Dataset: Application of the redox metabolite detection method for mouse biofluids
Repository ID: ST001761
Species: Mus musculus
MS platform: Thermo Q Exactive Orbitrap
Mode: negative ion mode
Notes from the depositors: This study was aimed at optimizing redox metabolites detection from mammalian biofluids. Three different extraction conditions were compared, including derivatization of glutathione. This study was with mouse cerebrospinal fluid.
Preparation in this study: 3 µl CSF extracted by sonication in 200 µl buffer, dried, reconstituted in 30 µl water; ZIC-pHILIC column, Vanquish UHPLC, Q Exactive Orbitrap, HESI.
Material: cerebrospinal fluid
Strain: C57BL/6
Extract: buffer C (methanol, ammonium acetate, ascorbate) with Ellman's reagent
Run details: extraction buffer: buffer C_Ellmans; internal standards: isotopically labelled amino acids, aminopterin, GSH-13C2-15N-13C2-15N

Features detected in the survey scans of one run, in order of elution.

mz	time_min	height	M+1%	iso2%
228.998	6.83	3.0e5	-	-
242.029	6.86	9.1e5	13	-
99.009	6.86	5.4e5	-	-
115.004	6.86	5.1e5	-	-
236.005	6.86	1.1e5	-	-
151.027	6.86	7.7e4	-	-
409.046	6.88	6.1e5	12	-
330.049	6.88	2.8e5	-	-
408.049	6.88	1.7e5	-	-
408.062	6.88	1.3e5	-	-
290.034	6.88	9.9e4	-	-
303.976	6.88	1.1e6	16	-
364.993	6.88	1.0e6	20	10
178.993	6.88	9.5e5	-	-
276.989	6.88	9.4e5	-	-
321.987	6.88	8.1e5	12	-
196.980	6.88	8.1e5	-	-
157.123	6.88	7.6e5	-	-
184.962	6.88	7.4e5	-	-
232.975	6.88	6.6e5	-	-
261.982	6.88	6.3e5	-	-
200.019	6.88	5.9e5	-	-
362.996	6.88	5.6e5	-	-
228.014	6.88	5.5e5	-	-
148.995	6.88	5.4e5	-	-
416.950	6.88	5.0e5	9	-
107.992	6.88	4.7e5	-	-
242.983	6.88	4.6e5	-	-
277.997	6.88	4.4e5	15	-
227.006	6.88	4.3e5	-	-
275.015	6.88	4.3e5	-	-
586.996	6.88	4.1e5	21	15
98.744	6.88	3.9e5	-	-
398.958	6.88	3.8e5	-	-
193.009	6.88	3.7e5	-	-
520.966	6.88	3.4e5	-	-
365.978	6.88	3.1e5	-	-
87.045	6.88	2.2e5	-	-
410.962	6.88	2.2e5	-	-
172.025	6.88	2.2e5	-	-
124.995	6.88	1.9e5	-	-
381.984	6.88	1.8e5	-	-
381.972	6.88	1.7e5	-	-
135.987	6.88	1.7e5	-	-
394.759	6.88	1.7e5	-	-
168.985	6.88	1.7e5	-	-
292.966	6.88	1.7e5	-	-
343.970	6.88	1.5e5	-	-
185.970	6.88	1.4e5	-	-
237.125	6.88	1.2e5	-	-
422.999	6.88	1.2e5	-	-
594.983	6.88	1.2e5	-	-
129.024	6.88	1.1e5	-	-
277.945	6.88	1.1e5	-	-
199.991	6.88	1.1e5	-	-
338.960	6.88	1.0e5	-	-
197.978	6.88	9.3e4	-	-
531.947	6.88	8.9e4	-	-
372.959	6.88	8.4e4	-	-
137.036	6.88	7.8e4	-	-
212.019	6.88	7.4e4	-	-
584.981	6.88	7.1e4	-	-
100.004	6.88	7.1e4	-	-
222.983	6.88	7.1e4	-	-
287.925	6.88	6.8e4	-	-
313.006	6.88	6.7e4	-	-
593.963	6.88	6.5e4	-	-
298.049	6.88	6.3e4	-	-
373.026	6.88	6.2e4	-	-
150.002	6.88	6.0e4	-	-
379.009	6.90	7.7e4	-	-
301.013	6.90	7.1e4	-	-
245.040	6.90	7.1e4	-	-
289.030	6.91	6.6e5	-	-
145.015	6.91	5.1e5	-	-
151.040	6.91	1.5e5	-	-
213.002	6.96	6.7e4	-	-
87.009	6.98	5.8e5	-	-
112.988	6.98	3.3e5	-	-
182.010	6.98	1.0e5	-	-
276.987	7.01	3.0e5	-	-
100.986	7.01	2.2e5	-	-
72.993	7.01	1.0e5	-	-
531.943	7.01	9.1e4	-	-
330.047	7.01	8.6e4	-	-
158.127	7.01	7.8e4	-	-
128.997	7.01	7.4e4	-	-
191.039	7.01	7.1e4	-	-
520.963	7.01	6.9e4	-	-
338.958	7.01	5.9e4	-	-
379.007	7.01	5.9e4	-	-
229.987	7.03	1.0e6	10	7
260.993	7.03	5.4e5	15	10
350.975	7.03	3.9e5	18	13
321.985	7.03	2.9e5	-	-
416.947	7.03	2.2e5	-	-
303.974	7.03	2.0e5	-	-
275.979	7.03	2.0e5	-	-
273.976	7.03	1.8e5	29	-
277.996	7.03	1.3e5	-	-
275.013	7.03	1.2e5	-	-
398.956	7.03	9.3e4	-	-
365.975	7.03	9.2e4	-	-
261.980	7.03	8.7e4	-	-
661.122	7.03	6.7e4	-	-
242.982	7.03	6.4e4	-	-
91.022	7.03	9.7e5	-	-
115.076	7.03	3.8e5	-	-
187.098	7.03	3.5e5	15	-
286.920	7.03	2.5e5	-	-
152.996	7.03	9.5e4	-	-
223.029	7.03	8.7e4	-	-
422.996	7.03	7.2e4	-	-
390.982	7.03	6.1e4	-	-
136.040	7.03	5.9e4	-	-
193.024	7.08	5.8e4	-	-
116.072	7.11	1.9e5	-	-
288.917	7.11	1.2e5	-	-
151.994	7.11	7.9e4	-	-
135.945	7.11	7.3e4	-	-
549.986	7.11	7.2e4	-	-
197.977	7.11	6.5e4	-	-
122.086	7.13	2.8e5	-	-
409.043	7.13	1.8e5	29	-
154.963	7.13	1.7e5	-	-
110.025	7.13	1.6e5	-	-
410.959	7.13	1.2e5	-	-
277.944	7.13	1.2e5	-	-
381.970	7.13	1.1e5	-	-
157.087	7.13	8.6e4	-	-
108.004	7.13	7.9e4	-	-
408.047	7.13	7.4e4	-	-
312.172	7.13	6.9e4	-	-
184.979	7.13	6.2e4	-	-
277.996	7.15	3.4e5	-	-
275.013	7.15	2.4e5	-	-
398.956	7.15	2.0e5	20	-
232.974	7.15	1.8e5	-	-
381.982	7.15	9.2e4	-	-
594.979	7.15	7.6e4	-	-
275.979	7.15	8.9e5	-	-
110.991	7.15	8.3e5	-	-
273.976	7.15	7.9e5	14	6
111.009	7.15	7.1e5	-	-
321.985	7.15	6.9e5	18	7
276.988	7.15	5.6e5	-	-
303.975	7.15	5.6e5	15	6
196.979	7.15	3.8e5	-	-
261.980	7.15	3.7e5	-	-
184.961	7.15	3.2e5	-	-
98.743	7.15	3.2e5	-	-
228.013	7.15	2.8e5	-	-
200.017	7.15	2.5e5	-	-
362.993	7.15	2.5e5	-	-
87.885	7.15	2.5e5	-	-
112.988	7.15	2.4e5	-	-
87.883	7.15	2.2e5	-	-
227.005	7.15	2.1e5	-	-
199.010	7.15	2.1e5	-	-
242.982	7.15	1.9e5	-	-
193.008	7.15	1.9e5	-	-
213.992	7.15	1.7e5	-	-
135.986	7.15	1.4e5	-	-
161.009	7.15	1.4e5	-	-
213.982	7.15	1.4e5	-	-
185.969	7.15	1.3e5	-	-
233.981	7.15	1.1e5	-	-
172.023	7.15	1.1e5	-	-
87.996	7.15	1.1e5	-	-
144.111	7.15	1.1e5	-	-
301.011	7.15	9.8e4	-	-
120.999	7.15	9.8e4	-	-
408.981	7.15	9.6e4	-	-
118.041	7.15	9.5e4	-	-
292.964	7.15	9.4e4	-	-
261.973	7.15	8.4e4	-	-
345.001	7.15	8.0e4	-	-
343.968	7.15	7.3e4	-	-
278.984	7.15	7.2e4	-	-
87.995	7.15	7.0e4	-	-
423.039	7.15	6.9e4	-	-
169.087	7.15	6.9e4	-	-
146.025	7.15	6.8e4	-	-
338.958	7.15	6.6e4	-	-
244.973	7.15	6.5e4	-	-
118.015	7.15	6.3e4	-	-
520.963	7.20	1.0e5	-	-
91.022	7.20	1.0e6	-	-
135.030	7.20	4.2e5	-	-
171.988	7.20	1.4e5	-	-
88.004	7.20	1.3e5	-	-
587.996	7.20	9.5e4	-	-
307.004	7.20	8.9e4	-	-
390.037	7.20	8.8e4	-	-
205.160	7.20	7.6e4	-	-
226.018	7.20	7.6e4	-	-
395.172	7.20	7.4e4	-	-
222.982	7.20	6.1e4	-	-
395.060	7.20	5.9e4	-	-
364.991	7.22	5.1e5	-	-
152.981	7.23	1.5e5	-	-
153.992	7.23	1.5e5	-	-
332.062	7.23	1.2e5	-	-
154.963	7.23	9.8e4	-	-
395.023	7.23	7.0e4	-	-
365.976	7.25	1.6e5	-	-
185.112	7.25	1.2e5	-	-
394.753	7.25	1.1e5	-	-
394.916	7.25	9.5e4	-	-
578.932	7.25	8.4e4	-	-
306.967	7.25	7.1e4	-	-
219.969	7.25	6.1e4	-	-
193.024	7.28	5.8e4	-	-
90.971	7.30	9.1e4	-	-
232.007	7.30	7.0e4	-	-
297.047	7.35	2.1e5	-	-
106.023	7.35	1.4e5	-	-
172.958	7.35	1.1e5	-	-
218.035	7.35	1.1e5	-	-
129.056	7.35	9.4e4	-	-
322.998	7.35	7.8e4	-	-
116.983	7.35	6.5e4	-	-
162.041	7.35	6.1e4	-	-
222.982	7.38	5.9e4	-	-
219.032	7.40	3.9e5	-	-
87.885	7.43	8.8e5	-	-
275.013	7.43	8.7e5	3	-
148.994	7.43	8.5e5	-	-
812.923	7.43	8.2e5	31	-
184.961	7.43	8.0e5	-	-
277.996	7.43	7.5e5	-	-
227.005	7.43	7.4e5	-	-
416.947	7.43	7.0e5	23	-
228.012	7.43	6.7e5	-	-
242.982	7.43	6.4e5	-	-
232.973	7.43	6.4e5	-	-
193.008	7.43	6.3e5	-	-
362.994	7.43	6.1e5	-	-
151.981	7.43	5.7e5	-	-
123.999	7.43	5.5e5	-	-
409.043	7.43	5.4e5	-	-
154.963	7.43	5.3e5	-	-
398.956	7.43	5.3e5	-	-
391.034	7.43	5.2e5	18	-
107.991	7.43	4.8e5	-	-
106.996	7.43	4.5e5	-	-
330.047	7.43	4.3e5	-	-
233.981	7.43	4.2e5	-	-
586.992	7.43	4.0e5	39	-
301.011	7.43	3.9e5	-	-
381.982	7.43	3.4e5	-	-
124.994	7.43	3.4e5	-	-
365.975	7.43	3.3e5	-	-
120.999	7.43	3.0e5	-	-
305.032	7.43	2.8e5	-	-
166.054	7.43	2.8e5	-	-
520.963	7.43	2.6e5	-	-
185.969	7.43	2.6e5	-	-
135.986	7.43	2.5e5	-	-
410.959	7.43	2.5e5	-	-
168.984	7.43	2.2e5	-	-
381.970	7.43	2.2e5	-	-
460.902	7.43	2.0e5	-	-
379.006	7.43	1.9e5	-	-
212.018	7.43	1.9e5	-	-
408.047	7.43	1.9e5	-	-
422.996	7.43	1.8e5	-	-
277.944	7.43	1.7e5	-	-
472.942	7.43	1.7e5	-	-
338.958	7.43	1.7e5	-	-
108.004	7.43	1.7e5	-	-
292.964	7.43	1.7e5	-	-
531.944	7.43	1.6e5	-	-
390.048	7.43	1.4e5	-	-
661.122	7.43	1.3e5	-	-
96.977	7.43	1.3e5	-	-
198.986	7.43	1.3e5	-	-
345.001	7.43	1.3e5	-	-
390.037	7.43	1.2e5	-	-
239.060	7.43	1.2e5	-	-
408.059	7.43	1.2e5	-	-
244.007	7.43	1.2e5	-	-
293.998	7.43	9.5e4	-	-
432.921	7.43	9.5e4	-	-
197.977	7.43	9.5e4	-	-
625.951	7.43	9.5e4	23	-
135.045	7.43	8.2e4	-	-
300.036	7.43	8.1e4	-	-
278.983	7.43	7.8e4	-	-
150.002	7.43	7.3e4	-	-
302.052	7.43	7.3e4	-	-
341.975	7.45	1.9e5	-	-
458.903	7.45	1.9e5	-	-
415.009	7.45	9.4e4	-	-
87.009	7.48	5.6e5	-	-
275.002	7.48	3.7e5	-	-
112.988	7.48	1.8e5	-	-
91.022	7.50	9.2e5	-	-
190.094	7.50	3.4e5	-	-
180.067	7.50	1.7e5	-	-
151.061	7.50	1.2e5	-	-
194.991	7.50	6.8e4	-	-
364.991	7.55	9.8e5	-	-
138.986	7.55	9.2e5	-	-
276.987	7.55	9.0e5	-	-
229.987	7.55	6.6e5	9	10
275.013	7.55	4.4e5	-	-
185.969	7.55	3.7e5	-	-
98.743	7.55	3.4e5	-	-
362.994	7.55	3.2e5	-	-
398.956	7.55	3.2e5	-	-
812.923	7.55	2.4e5	-	-
321.985	7.55	2.4e5	-	-
151.981	7.55	2.3e5	-	-
586.993	7.55	1.9e5	-	-
292.965	7.55	1.9e5	-	-
352.971	7.55	1.8e5	-	-
181.992	7.55	1.6e5	-	-
531.943	7.55	1.3e5	-	-
277.995	7.55	1.3e5	-	-
261.980	7.55	1.3e5	-	-
275.979	7.55	1.2e5	-	-
303.975	7.55	1.2e5	-	-
409.043	7.55	1.2e5	-	-
273.976	7.55	1.1e5	-	-
365.974	7.55	1.1e5	-	-
199.991	7.55	1.0e5	-	-
163.062	7.55	9.4e4	-	-
625.951	7.55	8.9e4	-	-
379.007	7.55	8.9e4	-	-
228.012	7.55	8.7e4	-	-
366.971	7.55	8.5e4	-	-
165.997	7.55	8.3e4	-	-
185.155	7.55	7.5e4	-	-
278.983	7.55	7.2e4	-	-
338.958	7.55	7.1e4	-	-
232.974	7.55	7.0e4	-	-
151.994	7.55	6.8e4	-	-
103.999	7.55	6.8e4	-	-
456.940	7.55	6.7e4	-	-
154.981	7.55	6.4e4	-	-
144.111	7.55	6.3e4	-	-
135.045	7.55	6.2e4	-	-
185.986	7.55	6.1e4	-	-
136.040	7.55	6.1e4	-	-
422.997	7.55	6.1e4	-	-
138.020	7.58	9.2e5	6	-
80.965	7.58	4.7e5	-	-
138.002	7.58	1.2e5	-	-
122.025	7.58	8.9e4	-	-
130.015	7.60	4.1e5	-	-
259.984	7.62	7.3e5	-	-
259.977	7.62	4.3e5	10	17
321.985	7.62	1.3e5	25	-
275.979	7.62	1.0e5	-	-
303.975	7.62	9.0e4	-	-
277.996	7.62	8.4e4	-	-
273.976	7.62	7.5e4	-	-
394.923	7.62	6.5e4	-	-
229.987	7.63	5.4e5	-	-
793.942	7.63	2.4e5	-	-
115.040	7.63	1.3e5	-	-
172.958	7.63	1.0e5	-	-
146.025	7.63	6.4e4	-	-
91.022	7.68	9.5e5	-	-
145.014	7.68	4.5e5	-	-
78.919	7.68	1.8e5	-	-
152.981	7.68	1.6e5	-	-
341.833	7.68	9.9e4	-	-
339.835	7.70	7.4e4	-	-
80.917	7.73	2.4e5	-	-
297.883	7.73	9.0e4	-	-
271.949	7.75	9.2e4	-	-
295.885	7.75	1.1e5	-	-
426.937	7.80	7.8e5	-	-
229.987	7.80	4.2e5	-	-
260.993	7.80	3.1e5	9	-
350.976	7.80	2.2e5	-	-
276.988	7.80	2.0e5	-	-
364.991	7.80	1.9e5	-	-
321.985	7.80	1.7e5	-	-
586.993	7.80	1.3e5	-	-
428.932	7.80	9.9e4	-	-
332.063	7.80	9.5e4	-	-
275.013	7.80	9.4e4	-	-
275.979	7.80	9.0e4	-	-
409.044	7.80	9.0e4	-	-
303.975	7.80	8.4e4	-	-
531.943	7.80	8.0e4	-	-
362.994	7.80	7.8e4	-	-
273.976	7.80	6.4e4	-	-
458.910	7.80	6.4e4	-	-
277.996	7.80	6.2e4	-	-
78.919	7.83	1.7e5	-	-
178.815	7.83	6.0e4	-	-
380.986	7.85	1.4e5	-	-
96.970	7.85	6.3e5	-	-
118.041	7.85	6.0e4	-	-
220.983	7.88	7.7e4	-	-
111.009	7.90	1.0e6	-	-
